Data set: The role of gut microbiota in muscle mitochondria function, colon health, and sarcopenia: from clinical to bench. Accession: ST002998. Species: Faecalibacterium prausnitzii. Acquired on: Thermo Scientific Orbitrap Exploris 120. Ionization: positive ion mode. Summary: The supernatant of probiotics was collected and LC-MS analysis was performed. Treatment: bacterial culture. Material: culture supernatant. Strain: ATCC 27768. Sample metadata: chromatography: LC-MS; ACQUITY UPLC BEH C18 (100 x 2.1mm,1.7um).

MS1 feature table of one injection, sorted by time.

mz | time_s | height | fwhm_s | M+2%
203.0 | 56 | 4.0e5 | 4 | -
489.2 | 56 | 3.2e5 | 3 | -
414.2 | 56 | 2.8e5 | 4 | -
227.2 | 56 | 3.5e6 | 7 | -
272.1 | 56 | 6.6e5 | 4 | -
146.1 | 57 | 2.2e6 | 7 | -
120.1 | 57 | 1.1e6 | 3 | -
479.2 | 57 | 9.9e5 | 3 | -
157.1 | 57 | 9.7e5 | 3 | -
118.1 | 58 | 2.3e6 | 3 | -
151.1 | 58 | 3.1e6 | 3 | -
214.2 | 58 | 2.3e6 | 2 | -
128.1 | 58 | 2.1e6 | 3 | -
565.2 | 59 | 2.1e6 | 3 | -
207.1 | 60 | 1.6e6 | 4 | -
82.1 | 61 | 3.1e6 | 5 | -
81.0 | 61 | 1.2e6 | 6 | -
70.1 | 62 | 2.5e6 | 5 | -
618.3 | 64 | 7.3e5 | 6 | -
154.1 | 65 | 2.9e6 | 5 | -
205.2 | 65 | 1.6e6 | 3 | -
171.1 | 65 | 1.5e6 | 13 | -
216.2 | 65 | 1.1e6 | 5 | -
162.1 | 66 | 3.5e5 | 13 | -
152.1 | 67 | 1.6e6 | 12 | -
202.1 | 67 | 6.4e5 | 11 | -
274.1 | 67 | 3.6e5 | 5 | -
134.1 | 67 | 2.3e5 | 3 | -
229.1 | 68 | 2.3e6 | 6 | -
119.1 | 68 | 2.2e6 | 5 | -
291.1 | 68 | 1.3e6 | 12 | -
313.2 | 68 | 6.4e5 | 6 | -
385.2 | 68 | 2.6e5 | 8 | -
234.1 | 69 | 2.9e6 | 6 | -
125.1 | 69 | 7.5e5 | 5 | -
153.1 | 69 | 5.4e5 | 5 | -
909.7 | 69 | 2.5e5 | 15 | -
865.6 | 69 | 2.3e5 | 15 | -
356.1 | 69 | 2.2e5 | 5 | -
529.3 | 70 | 6.7e5 | 7 | -
549.3 | 70 | 5.5e5 | 4 | -
173.1 | 70 | 4.1e5 | 15 | -
305.2 | 70 | 2.3e5 | 16 | -
303.2 | 70 | 2.2e5 | 13 | -
150.1 | 71 | 3.1e6 | 8 | -
418.2 | 71 | 1.7e6 | 5 | -
206.0 | 71 | 1.6e6 | 5 | -
108.1 | 71 | 1.5e6 | 16 | -
228.2 | 71 | 1.4e6 | 5 | -
337.1 | 71 | 1.2e6 | 5 | -
384.2 | 71 | 1.1e6 | 10 | -
334.1 | 71 | 1.1e6 | 5 | -
104.1 | 71 | 8.4e5 | 5 | -
298.1 | 71 | 8.0e5 | 6 | -
434.2 | 71 | 7.6e5 | 5 | -
222.0 | 71 | 7.5e5 | 5 | -
511.3 | 71 | 5.8e5 | 17 | -
281.1 | 71 | 5.6e5 | 7 | -
161.1 | 71 | 5.0e5 | 9 | -
72.1 | 71 | 3.8e5 | 17 | -
110.1 | 71 | 3.6e5 | 9 | -
210.2 | 71 | 3.1e5 | 6 | -
377.2 | 71 | 2.9e5 | 9 | -
120.1 | 71 | 2.8e5 | 17 | -
520.2 | 71 | 2.7e5 | 4 | -
353.1 | 71 | 2.6e5 | 5 | -
159.1 | 71 | 2.3e5 | 8 | -
267.1 | 72 | 1.7e6 | 7 | -
204.1 | 72 | 4.8e5 | 4 | -
187.1 | 72 | 4.7e5 | 7 | -
378.2 | 72 | 4.0e5 | 10 | -
139.1 | 72 | 3.8e5 | 3 | -
158.1 | 72 | 3.8e5 | 10 | -
97.0 | 72 | 3.1e5 | 14 | -
450.1 | 72 | 2.7e5 | 5 | -
894.7 | 72 | 2.3e5 | 9 | -
420.2 | 73 | 1.0e6 | 5 | -
209.1 | 73 | 1.0e6 | 7 | -
181.1 | 74 | 2.4e6 | 5 | -
248.1 | 74 | 8.0e5 | 6 | -
358.3 | 74 | 7.5e5 | 9 | -
197.1 | 74 | 5.3e5 | 12 | -
487.3 | 74 | 4.2e5 | 13 | -
452.2 | 74 | 3.2e5 | 3 | -
112.1 | 74 | 3.2e5 | 16 | -
924.0 | 74 | 2.6e5 | 7 | -
89.1 | 75 | 2.8e6 | 3 | -
129.1 | 75 | 2.6e5 | 11 | -
909.3 | 75 | 2.3e5 | 15 | -
126.1 | 75 | 2.4e6 | 5 | -
225.1 | 75 | 3.6e5 | 15 | -
376.2 | 75 | 2.6e5 | 13 | -
259.1 | 76 | 1.3e6 | 5 | -
358.3 | 76 | 5.0e5 | 6 | -
307.2 | 76 | 4.3e5 | 6 | -
375.1 | 76 | 3.5e5 | 7 | -
895.0 | 76 | 2.9e5 | 15 | -
81.0 | 76 | 2.3e5 | 14 | -
311.1 | 77 | 7.8e5 | 4 | -
255.1 | 77 | 6.9e5 | 10 | -
344.2 | 77 | 3.6e5 | 5 | -
924.3 | 77 | 2.4e5 | 16 | -
136.1 | 78 | 2.1e6 | 5 | -
275.1 | 78 | 1.8e6 | 15 | -
289.1 | 78 | 1.7e6 | 5 | -
165.1 | 78 | 1.1e6 | 13 | -
229.1 | 79 | 1.2e6 | 7 | -
300.1 | 79 | 1.1e6 | 4 | -
127.1 | 79 | 1.1e6 | 5 | -
188.1 | 79 | 2.2e5 | 15 | -
216.1 | 80 | 8.5e5 | 5 | -
241.1 | 80 | 4.4e5 | 10 | -
323.2 | 80 | 4.2e5 | 7 | -
103.1 | 80 | 3.3e5 | 10 | -
388.3 | 80 | 3.0e5 | 7 | -
709.1 | 81 | 2.5e6 | 27 | -
287.0 | 81 | 9.3e5 | 7 | -
283.0 | 81 | 8.8e5 | 8 | -
446.1 | 81 | 8.4e5 | 27 | -
202.1 | 81 | 7.6e5 | 7 | -
707.1 | 81 | 6.7e5 | 9 | -
448.0 | 81 | 5.9e5 | 7 | -
79.1 | 81 | 2.3e5 | 25 | -
104.1 | 81 | 3.5e6 | 3 | -
340.0 | 81 | 2.9e6 | 27 | -
177.0 | 81 | 1.7e6 | 27 | -
87.0 | 81 | 7.8e5 | 3 | -
284.1 | 81 | 5.8e5 | 6 | -
399.2 | 81 | 4.3e5 | 4 | -
442.1 | 81 | 3.3e5 | 9 | -
552.1 | 81 | 2.8e5 | 4 | -
450.1 | 81 | 2.5e5 | 27 | -
140.1 | 81 | 2.2e5 | 4 | -
338.0 | 82 | 3.3e6 | 27 | -
84.1 | 82 | 3.2e6 | 21 | -
336.1 | 82 | 1.8e6 | 27 | -
179.0 | 82 | 1.7e6 | 27 | -
155.1 | 82 | 1.5e6 | 6 | -
340.2 | 82 | 8.7e5 | 4 | -
146.1 | 82 | 3.5e5 | 3 | -
223.1 | 83 | 7.9e5 | 8 | -
194.1 | 83 | 1.4e6 | 4 | -
370.2 | 84 | 2.9e6 | 4 | -
332.1 | 84 | 1.7e6 | 4 | -
221.1 | 84 | 7.6e5 | 13 | -
315.1 | 85 | 2.1e6 | 4 | -
151.1 | 85 | 8.7e5 | 3 | -
331.1 | 85 | 8.2e5 | 5 | -
497.3 | 85 | 2.9e5 | 4 | -
516.3 | 85 | 2.6e5 | 4 | -
642.3 | 85 | 2.2e5 | 7 | -
152.0 | 85 | 8.7e5 | 5 | -
309.1 | 85 | 2.6e5 | 7 | -
194.1 | 86 | 1.5e6 | 6 | -
231.1 | 86 | 6.2e5 | 7 | -
307.1 | 87 | 6.0e5 | 5 | -
346.1 | 87 | 5.3e5 | 5 | -
324.1 | 87 | 3.4e6 | 7 | -
159.0 | 87 | 2.5e6 | 5 | -
175.0 | 87 | 7.9e5 | 5 | -
295.1 | 87 | 7.3e5 | 4 | -
100.1 | 87 | 3.7e5 | 5 | -
368.2 | 87 | 3.5e5 | 5 | -
405.2 | 87 | 3.2e5 | 5 | -
362.1 | 87 | 2.5e5 | 4 | -
313.2 | 88 | 5.7e5 | 4 | -
273.1 | 89 | 9.5e5 | 5 | -
222.1 | 89 | 1.1e6 | 5 | -
207.1 | 89 | 5.1e5 | 5 | -
209.2 | 90 | 1.7e6 | 5 | -
292.1 | 90 | 1.4e6 | 5 | -
238.1 | 90 | 4.4e5 | 5 | -
182.1 | 90 | 3.6e5 | 4 | -
98.1 | 90 | 3.4e5 | 6 | -
272.1 | 91 | 6.3e5 | 9 | -
876.1 | 91 | 2.4e5 | 15 | -
129.1 | 91 | 2.4e5 | 5 | -
268.1 | 91 | 8.5e5 | 9 | -
108.1 | 91 | 4.6e5 | 15 | -
716.1 | 91 | 3.5e5 | 12 | -
395.2 | 91 | 3.1e5 | 5 | -
258.1 | 91 | 2.7e5 | 5 | -
872.1 | 91 | 2.3e5 | 16 | -
206.1 | 92 | 2.2e5 | 4 | -
151.1 | 93 | 2.2e6 | 4 | -
163.1 | 93 | 1.2e6 | 6 | -
178.1 | 93 | 5.5e5 | 5 | -
553.1 | 93 | 3.3e5 | 16 | -
253.2 | 93 | 3.2e5 | 3 | -
234.1 | 93 | 2.8e5 | 6 | -
301.1 | 93 | 2.9e6 | 5 | 3
215.1 | 93 | 2.2e6 | 6 | -
143.1 | 94 | 6.9e5 | 5 | -
344.0 | 94 | 2.3e5 | 11 | -
714.1 | 95 | 4.7e5 | 9 | -
192.1 | 95 | 3.0e5 | 6 | -
390.2 | 95 | 2.6e5 | 3 | -
239.2 | 95 | 1.4e6 | 3 | -
873.1 | 96 | 2.7e5 | 14 | -
287.2 | 96 | 2.4e5 | 3 | -
214.1 | 98 | 7.6e5 | 9 | -
189.1 | 98 | 3.4e6 | 5 | -
552.1 | 98 | 3.2e5 | 19 | -
158.1 | 99 | 2.2e6 | 6 | -
156.1 | 99 | 1.8e6 | 4 | -
125.1 | 99 | 4.2e5 | 4 | -
1196.1 | 99 | 2.9e5 | 18 | -
311.1 | 100 | 4.3e5 | 5 | -
163.1 | 100 | 1.1e6 | 4 | -
253.2 | 100 | 5.6e5 | 3 | -
1194.1 | 100 | 4.6e5 | 16 | -
658.1 | 100 | 2.7e5 | 25 | -
1190.1 | 100 | 2.3e5 | 17 | -
551.1 | 100 | 2.2e5 | 14 | -
238.1 | 101 | 6.3e5 | 7 | -
97.0 | 101 | 2.5e5 | 6 | -
128.1 | 101 | 2.2e5 | 28 | -
255.1 | 102 | 5.6e5 | 5 | -
554.1 | 102 | 3.7e5 | 14 | -
82.0 | 102 | 5.5e5 | 3 | -
874.1 | 102 | 3.6e5 | 15 | -
821.1 | 102 | 3.1e5 | 5 | -
234.9 | 103 | 1.4e6 | 7 | -
88.1 | 103 | 6.7e5 | 5 | -
1198.1 | 103 | 3.0e5 | 16 | -
231.1 | 104 | 2.9e6 | 3 | -
660.1 | 104 | 3.1e5 | 26 | -
717.1 | 104 | 2.6e6 | 27 | -
208.1 | 104 | 1.6e6 | 3 | -
259.1 | 104 | 1.6e6 | 3 | -
719.1 | 104 | 1.3e6 | 27 | -
342.0 | 104 | 1.3e6 | 5 | -
444.1 | 104 | 8.2e5 | 17 | -
188.1 | 104 | 6.4e5 | 4 | -
471.3 | 104 | 5.0e5 | 4 | -
204.1 | 104 | 4.6e5 | 3 | -
162.1 | 104 | 4.4e5 | 17 | -
358.2 | 104 | 4.4e5 | 13 | -
1192.1 | 104 | 4.1e5 | 17 | -
269.1 | 104 | 3.9e5 | 4 | -
79.3 | 104 | 2.7e5 | 15 | -
225.1 | 105 | 1.6e6 | 4 | -
235.4 | 105 | 1.3e6 | 5 | -
390.2 | 105 | 9.7e5 | 4 | -
110.1 | 105 | 5.2e5 | 5 | -
82.1 | 105 | 4.2e5 | 4 | -
271.2 | 105 | 2.5e6 | 5 | -
201.1 | 105 | 1.5e6 | 4 | -
173.1 | 105 | 1.2e6 | 3 | -
491.2 | 105 | 1.0e6 | 6 | -
457.3 | 105 | 4.4e5 | 5 | -
453.3 | 105 | 3.9e5 | 3 | -
691.4 | 105 | 2.4e5 | 3 | -
313.1 | 106 | 1.6e6 | 3 | -
187.1 | 106 | 1.5e6 | 5 | -
763.4 | 106 | 1.4e6 | 5 | -
213.1 | 106 | 1.1e6 | 7 | -
352.2 | 106 | 8.2e5 | 4 | -
586.3 | 106 | 6.9e5 | 3 | -
417.2 | 106 | 6.2e5 | 3 | -
600.3 | 106 | 4.9e5 | 3 | -
578.4 | 106 | 4.8e5 | 3 | -
240.1 | 106 | 4.2e5 | 7 | -
139.1 | 106 | 2.4e5 | 3 | -
362.2 | 107 | 1.9e6 | 3 | -
548.2 | 107 | 8.4e5 | 3 | -
183.1 | 107 | 7.9e5 | 4 | -
149.1 | 107 | 5.9e5 | 4 | -
126.1 | 107 | 5.5e5 | 4 | -
382.2 | 107 | 4.5e5 | 4 | -
412.2 | 107 | 2.8e5 | 3 | -
333.2 | 107 | 2.7e5 | 5 | -
196.1 | 107 | 2.5e5 | 6 | -
366.2 | 108 | 1.3e6 | 4 | -
605.2 | 108 | 8.6e5 | 5 | -
247.1 | 108 | 8.4e5 | 5 | -
551.3 | 108 | 5.5e5 | 5 | -
737.3 | 108 | 4.6e5 | 3 | -
242.1 | 108 | 4.1e5 | 6 | -
328.2 | 108 | 3.9e5 | 5 | -
202.1 | 108 | 3.8e5 | 6 | -
384.2 | 108 | 3.6e5 | 4 | -
842.4 | 108 | 2.7e5 | 4 | -
216.2 | 108 | 1.9e6 | 6 | -
190.0 | 108 | 1.1e6 | 3 | -
536.3 | 108 | 6.6e5 | 3 | -
176.1 | 108 | 3.9e5 | 7 | -
529.3 | 108 | 2.5e5 | 3 | -
234.2 | 109 | 3.0e6 | 7 | -
350.2 | 109 | 2.9e6 | 5 | -
261.1 | 109 | 1.5e6 | 4 | -
440.2 | 109 | 1.5e6 | 4 | -
291.2 | 109 | 8.9e5 | 5 | -
326.2 | 109 | 7.1e5 | 4 | -
108.1 | 109 | 5.3e5 | 13 | -
372.2 | 109 | 5.0e5 | 5 | -
308.1 | 109 | 3.7e5 | 4 | -
715.3 | 109 | 3.6e5 | 3 | -
226.1 | 109 | 2.8e5 | 7 | -
421.2 | 109 | 1.3e6 | 8 | -
182.1 | 109 | 1.2e6 | 5 | -
446.2 | 109 | 9.7e5 | 4 | -
207.1 | 109 | 8.1e5 | 4 | -
688.3 | 109 | 8.0e5 | 3 | -
556.3 | 109 | 7.5e5 | 3 | -
103.1 | 109 | 6.9e5 | 30 | -
307.2 | 109 | 5.5e5 | 7 | -
668.4 | 109 | 4.6e5 | 3 | -
445.2 | 109 | 4.0e5 | 4 | -
280.2 | 109 | 3.7e5 | 9 | -
248.1 | 109 | 3.1e5 | 11 | -
462.1 | 109 | 2.7e5 | 4 | -
489.3 | 109 | 2.4e5 | 5 | -
538.3 | 110 | 1.6e6 | 3 | -
406.2 | 110 | 6.7e5 | 3 | -
554.3 | 110 | 5.4e5 | 4 | -
724.3 | 110 | 4.5e5 | 3 | -
130.1 | 110 | 3.7e5 | 5 | -
443.3 | 111 | 2.2e6 | 4 | -
222.1 | 111 | 1.3e6 | 8 | -
270.1 | 111 | 1.3e6 | 3 | -
97.1 | 111 | 1.2e6 | 2 | -
686.3 | 111 | 1.1e6 | 3 | -
374.2 | 111 | 5.6e5 | 4 | -
370.2 | 111 | 4.7e5 | 3 | -
449.3 | 111 | 4.3e5 | 7 | -
643.3 | 111 | 3.3e5 | 4 | -
155.2 | 111 | 3.2e5 | 5 | -
373.2 | 111 | 2.9e5 | 7 | -
392.2 | 111 | 2.5e5 | 9 | -
324.2 | 111 | 2.2e6 | 5 | -
323.1 | 111 | 1.4e6 | 4 | -
285.1 | 111 | 1.2e6 | 5 | -
340.2 | 111 | 1.1e6 | 5 | -
290.1 | 111 | 9.6e5 | 6 | -
150.1 | 111 | 9.2e5 | 3 | -
354.1 | 111 | 8.4e5 | 4 | -
214.1 | 111 | 8.2e5 | 8 | -
205.1 | 111 | 8.1e5 | 5 | -
535.3 | 111 | 7.4e5 | 3 | -
523.3 | 111 | 6.6e5 | 7 | -
525.3 | 111 | 5.2e5 | 3 | -
217.1 | 111 | 3.6e5 | 7 | -
87.1 | 111 | 2.7e5 | 6 | -
465.3 | 111 | 2.7e5 | 5 | -
617.4 | 111 | 2.5e5 | 5 | -
467.2 | 111 | 2.4e5 | 3 | -
652.3 | 112 | 2.0e6 | 3 | 27
219.1 | 112 | 1.8e6 | 7 | -
137.1 | 112 | 1.3e6 | 8 | -
312.2 | 112 | 7.5e5 | 6 | -
385.2 | 112 | 6.2e5 | 3 | -
484.3 | 112 | 3.8e5 | 4 | -
738.4 | 112 | 3.0e5 | 9 | -
388.2 | 112 | 3.0e5 | 9 | -
415.2 | 112 | 3.0e5 | 3 | -
690.3 | 113 | 1.0e6 | 3 | -
289.1 | 113 | 9.2e5 | 6 | -
144.1 | 113 | 7.8e5 | 3 | -
88.1 | 113 | 6.3e5 | 3 | -
120.1 | 113 | 5.2e5 | 15 | -
574.4 | 113 | 5.1e5 | 6 | -
456.2 | 113 | 4.2e5 | 5 | -
765.4 | 113 | 3.6e5 | 5 | -
775.4 | 113 | 3.4e5 | 6 | -
488.3 | 113 | 2.9e5 | 4 | -
273.1 | 113 | 2.8e6 | 5 | -
215.1 | 113 | 2.7e6 | 3 | -
412.2 | 113 | 2.3e6 | 4 | -
100.1 | 113 | 9.6e5 | 4 | -
469.3 | 113 | 7.7e5 | 8 | -
707.4 | 113 | 6.9e5 | 3 | -
428.2 | 113 | 5.9e5 | 4 | -
801.4 | 113 | 5.6e5 | 3 | -
583.4 | 113 | 4.9e5 | 4 | -
725.4 | 113 | 3.8e5 | 9 | -
431.2 | 113 | 3.8e5 | 3 | -
206.1 | 113 | 3.6e5 | 7 | -
481.3 | 113 | 2.9e5 | 5 | -
569.4 | 113 | 2.9e5 | 3 | -
348.2 | 113 | 2.8e5 | 9 | -
355.2 | 113 | 2.6e5 | 8 | -
476.3 | 113 | 2.5e5 | 9 | -
458.3 | 113 | 2.5e5 | 5 | -
380.2 | 114 | 1.9e6 | 6 | -
259.1 | 114 | 1.8e6 | 4 | -
228.1 | 114 | 1.0e6 | 4 | -
168.1 | 114 | 8.2e5 | 6 | -
497.2 | 114 | 4.3e5 | 5 | -
403.2 | 114 | 3.8e5 | 6 | -
85.1 | 114 | 3.7e5 | 20 | -
576.3 | 114 | 3.7e5 | 6 | -
703.4 | 114 | 3.3e5 | 3 | -
393.2 | 114 | 3.1e5 | 5 | -
430.3 | 114 | 2.8e5 | 5 | -
541.4 | 114 | 2.8e5 | 4 | -
428.3 | 115 | 2.3e6 | 4 | -
408.2 | 115 | 1.6e6 | 4 | -
649.4 | 115 | 3.8e5 | 3 | -
156.1 | 115 | 3.3e5 | 7 | -
